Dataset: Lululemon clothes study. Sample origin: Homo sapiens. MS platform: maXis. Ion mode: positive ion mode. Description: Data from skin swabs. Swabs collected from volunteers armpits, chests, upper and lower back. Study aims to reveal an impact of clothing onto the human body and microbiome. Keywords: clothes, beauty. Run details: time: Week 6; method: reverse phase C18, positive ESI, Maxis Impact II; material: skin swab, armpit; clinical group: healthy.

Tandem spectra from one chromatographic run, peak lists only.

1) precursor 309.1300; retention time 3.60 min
(93.070,129)
(94.066,119)
(97.097,139)
(114.065,134)
(116.016,89)
(162.025,129)
(164.022,144)
(179.048,124)
(191.058,99)
(229.093,99)
(231.169,104)
(233.053,159)
(248.828,99)
(251.054,94)
(251.165,94)
(266.952,124)
(274.096,149)
(283.087,94)
(291.159,109)
(292.894,124)
(307.165,239)
(309.133,999)

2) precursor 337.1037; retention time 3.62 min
(107.052,192)
(116.013,185)
(144.009,215)
(164.025,200)
(176.039,370)
(185.020,222)
(189.010,207)
(202.967,192)
(229.048,207)
(267.044,192)
(267.089,259)
(277.144,348)
(279.151,200)
(309.073,252)
(316.107,200)
(317.113,474)
(318.176,333)
(321.169,200)
(335.144,244)
(335.178,237)
(335.206,259)
(337.102,999)

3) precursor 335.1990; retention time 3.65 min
(97.103,341)
(116.018,376)
(144.011,317)
(150.065,188)
(162.021,717)
(163.024,259)
(163.148,317)
(210.971,282)
(211.156,282)
(213.039,235)
(215.142,270)
(216.151,400)
(274.135,353)
(277.101,212)
(286.097,400)
(300.154,200)
(313.143,235)
(318.177,635)
(319.181,999)
(320.195,212)
(323.400,306)
(333.243,329)

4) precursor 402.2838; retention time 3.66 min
(85.027,84)
(107.082,95)
(163.148,88)
(173.049,95)
(181.148,95)
(207.053,132)
(223.098,106)
(225.180,84)
(231.020,88)
(245.185,80)
(249.111,84)
(267.034,117)
(275.092,99)
(291.866,80)
(337.098,124)
(348.661,106)
(360.866,88)
(375.868,88)
(383.142,110)
(384.152,88)
(400.286,77)
(402.283,999)

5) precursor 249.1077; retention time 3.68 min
(121.065,158)
(151.976,658)
(159.036,526)
(175.112,815)
(191.063,710)
(192.989,552)
(207.087,289)
(211.982,578)
(213.065,684)
(229.914,999)

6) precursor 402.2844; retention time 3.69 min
(85.028,116)
(121.098,40)
(125.081,42)
(137.132,59)
(144.101,80)
(145.045,59)
(149.133,62)
(161.125,53)
(164.068,49)
(184.084,58)
(188.155,53)
(191.052,64)
(196.988,47)
(199.239,46)
(204.106,50)
(255.043,62)
(344.905,55)
(355.087,43)
(386.200,49)
(400.226,45)
(400.268,344)
(402.286,999)

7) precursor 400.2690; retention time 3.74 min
(85.032,77)
(93.060,118)
(95.088,98)
(99.081,142)
(103.037,74)
(145.052,106)
(146.050,92)
(149.086,89)
(149.135,121)
(151.148,83)
(161.133,77)
(167.005,98)
(183.099,74)
(197.155,121)
(204.121,68)
(216.114,83)
(218.080,80)
(239.127,98)
(257.178,68)
(348.978,71)
(376.923,83)
(400.270,999)

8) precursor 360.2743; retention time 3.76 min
(85.030,129)
(86.033,35)
(105.111,41)
(113.127,53)
(123.116,44)
(163.029,59)
(163.085,48)
(163.149,62)
(171.114,40)
(180.056,46)
(181.161,50)
(181.194,34)
(184.074,41)
(239.093,50)
(248.882,35)
(253.167,34)
(256.008,35)
(283.188,35)
(289.181,34)
(301.206,44)
(302.204,40)
(360.275,999)

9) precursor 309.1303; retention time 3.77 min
(99.079,102)
(135.078,92)
(153.093,105)
(162.029,115)
(162.133,66)
(179.058,89)
(199.146,122)
(213.129,79)
(221.173,135)
(223.093,73)
(235.168,69)
(251.010,66)
(253.202,89)
(254.871,73)
(258.877,69)
(265.114,105)
(275.189,76)
(275.212,86)
(286.937,96)
(290.178,73)
(291.142,63)
(309.132,999)

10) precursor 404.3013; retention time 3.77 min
(95.075,94)
(123.118,103)
(145.040,82)
(164.150,118)
(189.163,121)
(205.123,67)
(210.986,118)
(222.986,67)
(256.900,73)
(272.158,106)
(274.984,85)
(289.134,73)
(331.226,85)
(343.154,100)
(357.075,91)
(363.110,67)
(368.889,67)
(376.212,76)
(378.932,70)
(387.654,88)
(402.284,67)
(404.301,999)

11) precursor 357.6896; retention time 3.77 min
(85.029,167)
(86.095,172)
(91.056,148)
(99.079,143)
(101.096,134)
(105.034,134)
(137.127,167)
(147.077,143)
(162.020,253)
(179.049,717)
(180.008,163)
(180.053,201)
(181.160,186)
(184.073,999)
(199.169,139)
(248.113,177)
(253.171,296)
(263.088,163)
(283.188,191)
(285.078,153)
(331.193,139)
(339.104,158)

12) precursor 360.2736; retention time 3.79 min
(85.029,171)
(117.024,135)
(145.022,191)
(147.041,145)
(162.024,135)
(163.078,160)
(164.016,145)
(179.046,305)
(180.055,140)
(181.038,243)
(184.070,171)
(185.072,140)
(193.125,155)
(234.052,197)
(235.055,135)
(258.109,160)
(281.137,155)
(299.110,140)
(314.873,145)
(330.958,150)
(348.892,217)
(360.276,999)

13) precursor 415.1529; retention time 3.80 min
(109.099,99)
(142.940,999)
(209.024,198)
(215.061,122)
(243.060,84)
(274.222,229)
(281.174,130)
(282.096,160)
(295.005,153)
(299.113,153)
(314.862,214)
(331.019,175)
(332.873,168)
(349.104,153)
(369.272,175)
(387.129,168)
(388.136,145)
(394.194,122)
(397.943,137)
(402.285,206)
(410.302,130)
(415.152,130)

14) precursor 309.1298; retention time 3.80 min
(76.034,238)
(157.046,183)
(179.053,146)
(227.178,122)
(245.151,152)
(249.914,37)
(256.894,104)
(274.073,207)
(276.224,134)
(279.107,146)
(293.174,158)
(293.365,158)
(307.147,201)
(307.199,116)
(309.130,999)

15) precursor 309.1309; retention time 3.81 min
(105.075,106)
(121.043,188)
(123.083,147)
(162.016,135)
(183.110,176)
(186.921,118)
(193.098,135)
(193.125,153)
(197.128,147)
(211.174,118)
(237.093,165)
(243.057,188)
(260.922,141)
(273.902,253)
(283.154,71)
(293.218,106)
(307.133,147)
(307.196,135)
(309.132,999)

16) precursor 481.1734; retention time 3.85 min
(123.123,226)
(147.116,211)
(253.103,262)
(255.214,387)
(273.225,277)
(277.131,182)
(277.155,219)
(324.953,190)
(347.013,175)
(380.034,211)
(409.141,335)
(427.146,387)
(433.215,226)
(445.164,496)
(446.172,219)
(447.945,255)
(450.431,190)
(453.199,211)
(463.839,175)
(465.195,175)
(479.259,190)
(481.178,999)

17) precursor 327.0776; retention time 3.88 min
(97.017,164)
(182.087,138)
(183.068,307)
(184.073,133)
(199.138,200)
(200.972,164)
(219.039,133)
(219.084,220)
(220.093,108)
(230.918,190)
(237.100,512)
(238.109,138)
(242.846,159)
(279.883,154)
(291.056,118)
(309.065,210)
(309.122,108)
(309.209,133)
(309.234,118)
(310.064,230)
(318.076,138)
(327.078,999)

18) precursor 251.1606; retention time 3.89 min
(127.094,587)
(127.121,734)
(160.133,734)
(162.113,999)
(214.897,676)
(228.955,734)
(233.157,822)
(234.073,734)
(234.112,734)

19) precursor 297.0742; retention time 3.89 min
(113.060,113)
(115.917,40)
(147.082,206)
(153.036,133)
(173.126,133)
(209.127,173)
(219.089,160)
(235.131,107)
(237.163,166)
(260.854,173)
(274.974,127)
(275.063,80)
(295.193,127)
(297.071,999)

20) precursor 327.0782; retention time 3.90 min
(83.090,114)
(127.105,147)
(159.104,114)
(164.962,128)
(183.067,181)
(187.109,128)
(189.114,119)
(201.082,285)
(217.072,138)
(219.089,257)
(221.063,109)
(237.099,195)
(242.000,100)
(282.926,128)
(291.038,109)
(291.061,166)
(309.066,557)
(309.171,109)
(309.209,157)
(309.265,105)
(311.187,114)
(327.077,999)

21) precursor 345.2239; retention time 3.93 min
(161.135,315)
(172.058,171)
(201.076,185)
(212.981,116)
(237.105,240)
(269.915,205)
(271.147,116)
(273.058,178)
(278.894,185)
(281.030,137)
(289.201,171)
(296.110,267)
(309.060,171)
(326.052,137)
(326.980,171)
(327.082,554)
(328.080,171)
(328.968,150)
(329.062,130)
(343.173,171)
(343.231,192)
(345.225,999)

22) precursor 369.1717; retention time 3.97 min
(93.070,428)
(107.084,373)
(137.097,318)
(157.096,384)
(162.022,549)
(182.109,373)
(184.075,637)
(184.119,428)
(197.132,724)
(211.148,801)
(213.163,922)
(224.150,670)
(251.114,428)
(253.193,999)
(254.200,505)
(271.204,692)
(271.261,351)
(311.131,395)
(349.156,351)
(351.164,527)
(352.263,373)
(367.168,340)

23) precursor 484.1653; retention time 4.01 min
(151.035,279)
(171.119,270)
(172.947,270)
(190.952,288)
(253.191,396)
(254.194,252)
(256.862,261)
(327.162,405)
(343.139,243)
(344.882,279)
(345.174,351)
(407.108,243)
(409.112,270)
(425.119,612)
(425.153,360)
(443.136,999)
(444.144,297)
(446.150,270)
(461.150,396)
(462.157,243)
(479.184,270)
(484.163,972)

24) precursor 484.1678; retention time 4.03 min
(123.120,225)
(143.093,248)
(154.907,225)
(157.103,225)
(161.133,256)
(178.981,225)
(190.949,395)
(197.142,310)
(213.970,387)
(277.151,263)
(310.159,271)
(314.142,263)
(343.198,310)
(407.117,341)
(430.132,256)
(443.146,999)
(444.144,426)
(445.147,457)
(461.146,256)
(467.108,240)
(467.189,240)
(484.166,310)

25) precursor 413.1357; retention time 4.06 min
(85.029,152)
(93.072,107)
(131.090,134)
(142.938,999)
(142.962,112)
(144.931,120)
(160.952,223)
(182.047,116)
(196.142,147)
(211.145,134)
(212.156,156)
(236.106,196)
(254.198,116)
(255.205,147)
(271.207,134)
(289.130,120)
(293.184,112)
(300.124,138)
(307.185,134)
(370.153,112)
(406.659,143)
(413.139,259)

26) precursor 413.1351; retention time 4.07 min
(102.063,209)
(110.857,186)
(117.075,194)
(121.100,268)
(135.115,171)
(142.938,999)
(143.949,194)
(145.091,194)
(160.952,186)
(163.103,194)
(167.045,239)
(204.146,171)
(212.159,224)
(225.111,224)
(253.192,209)
(254.200,231)
(271.212,216)
(272.216,171)
(298.211,261)
(300.126,171)
(380.142,171)
(411.204,179)

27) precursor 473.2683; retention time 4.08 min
(164.922,108)
(195.125,112)
(202.108,108)
(204.089,116)
(212.127,104)
(230.128,149)
(253.193,168)
(256.139,104)
(261.115,108)
(287.054,116)
(299.121,112)
(359.166,682)
(360.166,403)
(361.164,179)
(435.110,112)
(449.475,116)
(470.300,119)
(470.316,134)
(471.133,108)
(471.236,104)
(471.305,112)
(473.269,999)

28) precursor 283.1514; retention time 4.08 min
(125.059,150)
(139.142,166)
(177.171,117)
(265.075,111)
(279.949,61)
(283.151,999)

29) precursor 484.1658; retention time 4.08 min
(138.912,211)
(154.934,204)
(172.943,239)
(190.951,317)
(198.992,211)
(253.198,211)
(255.210,225)
(272.223,218)
(273.101,190)
(273.196,197)
(283.144,183)
(321.105,197)
(343.147,211)
(353.059,197)
(363.183,260)
(425.125,246)
(443.142,999)
(459.132,253)
(461.169,225)
(465.187,232)
(482.144,183)
(484.165,802)

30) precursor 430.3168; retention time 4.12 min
(97.105,109)
(109.116,82)
(110.108,94)
(123.113,118)
(131.083,103)
(135.087,94)
(142.914,82)
(142.942,143)
(145.050,161)
(145.102,88)
(153.053,82)
(189.103,94)
(227.129,91)
(279.150,88)
(351.206,106)
(383.126,85)
(413.132,143)
(413.217,146)
(414.135,231)
(415.172,103)
(428.290,106)
(430.317,999)

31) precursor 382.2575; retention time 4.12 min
(85.027,101)
(93.071,182)
(97.099,201)
(99.049,138)
(99.079,170)
(112.090,157)
(121.098,132)
(132.902,113)
(189.171,119)
(209.040,107)
(209.079,170)
(221.148,126)
(222.142,182)
(253.116,163)
(283.248,107)
(293.682,276)
(301.127,157)
(313.189,126)
(323.190,220)
(331.914,145)
(343.117,126)
(382.261,999)

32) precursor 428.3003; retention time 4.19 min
(134.112,109)
(135.080,138)
(142.938,101)
(145.050,94)
(187.109,94)
(204.123,98)
(221.196,109)
(225.042,148)
(225.187,109)
(233.175,105)
(234.143,105)
(249.190,98)
(252.173,116)
(253.195,94)
(266.852,119)
(293.191,90)
(317.209,90)
(360.871,105)
(398.969,94)
(410.144,94)
(426.312,119)
(428.302,999)

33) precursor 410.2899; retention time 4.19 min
(93.066,151)
(105.058,182)
(119.088,226)
(121.083,195)
(135.110,182)
(142.938,251)
(149.057,151)
(151.118,189)
(159.119,214)
(162.102,151)
(185.131,151)
(213.167,189)
(223.084,163)
(239.299,157)
(254.204,232)
(272.191,163)
(314.223,163)
(326.135,207)
(337.196,151)
(354.183,157)
(371.176,195)
(410.289,999)

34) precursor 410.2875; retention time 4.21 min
(95.059,200)
(101.061,237)
(108.088,181)
(133.102,150)
(142.937,262)
(157.102,156)
(189.166,144)
(193.050,156)
(213.091,150)
(213.158,237)
(242.136,150)
(253.198,169)
(255.211,169)
(258.159,156)
(260.096,200)
(273.193,194)
(291.128,212)
(371.201,162)
(402.753,156)
(406.815,262)
(408.238,169)
(410.293,999)

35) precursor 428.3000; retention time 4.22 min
(123.118,255)
(135.080,262)
(142.931,177)
(147.077,170)
(171.121,184)
(207.176,149)
(245.167,128)
(253.198,177)
(255.205,213)
(278.851,120)
(292.148,99)
(380.865,113)
(380.943,269)
(385.023,156)
(387.199,106)
(413.142,191)
(424.837,50)
(425.104,85)
(426.221,198)
(426.250,149)
(426.283,397)
(428.300,999)

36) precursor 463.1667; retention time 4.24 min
(119.090,148)
(123.116,131)
(170.076,148)
(171.121,148)
(190.950,148)
(207.128,135)
(209.133,207)
(227.147,178)
(241.191,224)
(254.954,152)
(302.176,140)
(319.240,229)
(337.254,639)
(352.824,144)
(370.241,229)
(405.054,169)
(412.285,999)
(430.237,182)
(430.296,728)
(445.157,686)
(446.135,140)
(448.300,309)

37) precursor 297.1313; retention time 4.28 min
(84.042,203)
(135.117,175)
(160.118,210)
(239.136,210)
(253.176,161)
(255.218,133)
(275.159,314)
(297.130,999)

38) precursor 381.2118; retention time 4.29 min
(97.105,460)
(133.104,329)
(141.130,394)
(144.105,434)
(149.131,342)
(151.006,408)
(151.150,421)
(160.129,368)
(171.119,368)
(177.166,513)
(185.134,460)
(187.148,434)
(205.161,999)
(213.164,394)
(223.171,697)
(223.194,434)
(255.212,368)
(265.150,355)
(283.238,447)
(342.682,421)
(359.012,342)
(379.210,434)

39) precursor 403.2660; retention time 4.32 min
(95.087,66)
(113.060,76)
(120.142,16)
(141.094,76)
(165.021,74)
(187.126,61)
(226.908,45)
(232.825,55)
(245.126,71)
(253.192,76)
(279.304,29)
(316.168,111)
(323.186,53)
(324.232,74)
(337.105,53)
(357.113,61)
(375.066,21)
(375.170,71)
(401.316,95)
(401.363,42)
(403.266,999)

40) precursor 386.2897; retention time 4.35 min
(85.038,66)
(99.080,60)
(105.064,74)
(119.088,76)
(123.113,74)
(137.104,82)
(173.013,97)
(181.089,71)
(275.122,66)
(295.179,55)
(296.834,55)
(308.887,84)
(313.164,60)
(326.210,74)
(327.157,63)
(339.992,60)
(340.275,63)
(365.992,66)
(368.880,82)
(383.656,87)
(384.274,84)
(386.293,999)

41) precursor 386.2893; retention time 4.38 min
(85.028,124)
(109.063,94)
(165.161,121)
(189.165,81)
(190.161,84)
(207.173,84)
(238.868,74)
(253.134,84)
(253.182,121)
(300.871,84)
(309.205,195)
(310.849,77)
(311.220,135)
(313.104,87)
(327.884,87)
(351.373,101)
(356.404,81)
(365.865,87)
(371.271,81)
(372.846,81)
(384.269,320)
(386.284,999)

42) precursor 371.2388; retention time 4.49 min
(107.084,215)
(121.063,161)
(146.105,307)
(186.102,131)
(195.137,154)
(204.958,177)
(216.178,246)
(248.944,154)
(249.058,161)
(249.951,261)
(255.176,200)
(255.205,138)
(256.208,192)
(270.848,238)
(297.135,138)
(325.254,146)
(329.199,138)
(330.153,177)
(343.216,169)
(359.706,138)
(369.298,238)
(371.236,999)

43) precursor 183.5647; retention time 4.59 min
(124.994,205)
(125.992,333)
(143.001,734)
(143.069,222)
(149.135,222)
(159.051,239)
(159.964,213)
(161.012,546)
(163.012,196)
(163.054,282)
(165.006,188)
(169.083,230)
(171.030,196)
(172.054,845)
(172.168,273)
(173.055,299)
(173.225,188)
(179.024,999)
(179.087,273)
(180.021,171)
(181.062,948)
(182.060,307)

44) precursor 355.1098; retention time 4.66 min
(95.084,190)
(211.129,141)
(221.030,147)
(229.110,429)
(245.109,152)
(247.120,451)
(247.197,163)
(253.138,168)
(265.133,190)
(265.137,206)
(277.084,190)
(295.189,505)
(296.199,141)
(311.148,141)
(319.086,304)
(327.056,195)
(337.100,581)
(337.251,147)
(338.100,141)
(345.086,147)
(353.153,423)
(355.108,999)

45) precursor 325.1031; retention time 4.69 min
(184.133,165)
(211.058,172)
(215.122,139)
(231.054,112)
(262.210,132)
(263.165,152)
(263.207,205)
(291.199,212)
(295.932,172)
(299.078,159)
(307.097,119)
(323.261,159)
(325.104,999)

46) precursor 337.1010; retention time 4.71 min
(116.035,186)
(164.913,46)
(211.093,147)
(213.123,155)
(225.126,116)
(227.102,77)
(229.105,225)
(233.911,209)
(247.122,426)
(263.883,232)
(265.137,217)
(319.086,132)
(320.898,194)
(335.122,232)
(335.201,240)
(337.102,999)

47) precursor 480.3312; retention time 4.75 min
(85.027,57)
(99.081,65)
(117.070,69)
(131.085,61)
(144.102,73)
(145.100,84)
(161.095,51)
(175.107,53)
(184.068,53)
(185.099,61)
(187.112,69)
(215.151,73)
(232.127,55)
(242.080,51)
(265.107,92)
(308.894,59)
(339.236,59)
(352.839,57)
(398.412,53)
(445.293,51)
(470.216,75)
(480.330,999)

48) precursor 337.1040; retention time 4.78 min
(177.089,185)
(218.135,120)
(223.090,250)
(229.112,204)
(242.961,222)
(247.119,185)
(251.146,278)
(265.135,240)
(272.881,222)
(288.044,527)
(289.147,333)
(301.211,213)
(317.284,250)
(317.987,250)
(321.244,185)
(329.879,250)
(332.891,139)
(335.170,204)
(335.294,296)
(335.407,379)
(337.104,999)

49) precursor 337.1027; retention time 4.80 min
(83.090,207)
(102.053,231)
(138.164,152)
(229.111,152)
(247.119,201)
(253.163,140)
(256.846,152)
(265.130,158)
(276.048,268)
(295.086,122)
(299.130,201)
(300.268,171)
(303.153,122)
(317.294,177)
(319.081,128)
(321.312,213)
(330.899,152)
(335.068,146)
(335.185,165)
(335.221,189)
(335.300,457)
(337.106,999)

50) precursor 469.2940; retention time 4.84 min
(143.107,241)
(175.149,250)
(184.082,267)
(210.122,353)
(218.127,267)
(227.112,233)
(233.154,241)
(251.137,267)
(307.216,258)
(339.268,491)
(408.243,250)
(410.253,267)
(414.302,999)
(415.309,276)
(423.246,233)
(432.307,233)
(444.399,233)
(450.318,465)
(453.263,276)
(454.276,336)
(467.005,241)
(469.298,749)

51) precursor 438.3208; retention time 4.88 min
(95.088,66)
(99.083,64)
(101.083,66)
(121.107,66)
(158.106,75)
(163.108,77)
(205.160,59)
(241.207,61)
(263.078,61)
(267.145,71)
(277.221,80)
(308.999,84)
(321.148,59)
(332.013,68)
(337.098,68)
(353.786,93)
(361.230,59)
(374.360,66)
(379.254,59)
(387.156,82)
(409.902,64)
(438.322,999)

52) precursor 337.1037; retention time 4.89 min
(84.961,181)
(102.861,166)
(119.103,195)
(165.090,166)
(211.093,159)
(224.947,94)
(230.089,203)
(237.090,203)
(264.848,181)
(265.117,210)
(270.914,282)
(287.116,152)
(287.896,239)
(302.886,210)
(317.096,210)
(319.163,152)
(321.841,210)
(328.917,195)
(329.120,195)
(329.875,174)
(335.217,166)
(337.104,999)

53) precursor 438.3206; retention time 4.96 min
(85.016,86)
(99.082,117)
(144.104,174)
(149.132,108)
(150.143,108)
(167.112,92)
(177.128,76)
(179.147,124)
(195.103,111)
(259.210,82)
(276.084,130)
(277.215,95)
(295.120,95)
(309.152,79)
(325.362,92)
(335.009,86)
(379.240,86)
(389.364,168)
(404.801,101)
(422.317,108)
(436.305,76)
(438.320,999)

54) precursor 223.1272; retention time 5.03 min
(119.991,278)
(176.091,231)
(183.061,194)
(184.939,166)
(187.144,130)
(191.110,148)
(202.110,314)
(223.127,999)

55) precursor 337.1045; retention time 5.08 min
(207.093,146)
(253.198,128)
(262.858,134)
(264.848,140)
(268.249,67)
(269.097,104)
(277.210,97)
(289.133,158)
(296.285,37)
(296.837,128)
(297.891,165)
(309.906,97)
(321.119,91)
(327.877,171)
(337.105,999)

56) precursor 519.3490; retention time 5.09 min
(95.090,20)
(118.990,34)
(234.173,23)
(235.082,20)
(255.007,24)
(261.134,25)
(275.000,20)
(303.121,24)
(314.077,23)
(315.187,29)
(360.968,27)
(367.059,34)
(369.838,24)
(385.253,23)
(442.498,26)
(459.136,22)
(465.838,19)
(478.125,20)
(498.499,22)
(502.973,21)
(507.504,42)
(519.350,999)

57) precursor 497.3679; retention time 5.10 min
(101.091,185)
(117.095,222)
(131.107,999)
(132.108,222)
(175.141,215)
(176.149,222)
(189.149,266)
(233.293,207)
(265.198,192)
(272.298,185)
(276.872,207)
(280.139,185)
(286.808,215)
(324.816,200)
(365.214,215)
(379.176,237)
(399.028,229)
(430.846,200)
(448.083,244)
(455.805,274)
(493.196,252)
(495.281,200)

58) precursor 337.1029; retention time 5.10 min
(131.083,165)
(201.022,302)
(254.880,284)
(257.996,238)
(261.108,275)
(265.126,284)
(268.950,211)
(276.892,202)
(291.158,257)
(295.065,174)
(303.020,55)
(308.900,247)
(317.979,174)
(319.187,183)
(329.892,119)
(335.060,229)
(335.216,110)
(337.099,999)

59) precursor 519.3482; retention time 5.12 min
(211.101,72)
(237.123,96)
(248.901,93)
(287.031,76)
(305.174,62)
(400.382,79)
(428.114,79)
(433.480,79)
(433.940,89)
(434.928,96)
(435.406,144)
(445.305,69)
(452.978,110)
(471.971,72)
(475.252,69)
(485.807,103)
(489.568,79)
(500.294,82)
(507.491,82)
(517.173,69)
(517.311,96)
(519.350,999)

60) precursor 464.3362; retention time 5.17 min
(99.081,211)
(105.070,207)
(137.094,110)
(159.122,154)
(171.116,141)
(185.131,132)
(229.084,119)
(239.176,132)
(246.137,114)
(248.134,110)
(250.944,114)
(285.228,119)
(329.343,136)
(348.397,123)
(378.234,123)
(403.244,158)
(410.825,114)
(419.019,238)
(454.445,119)
(462.273,106)
(462.318,295)
(464.336,999)
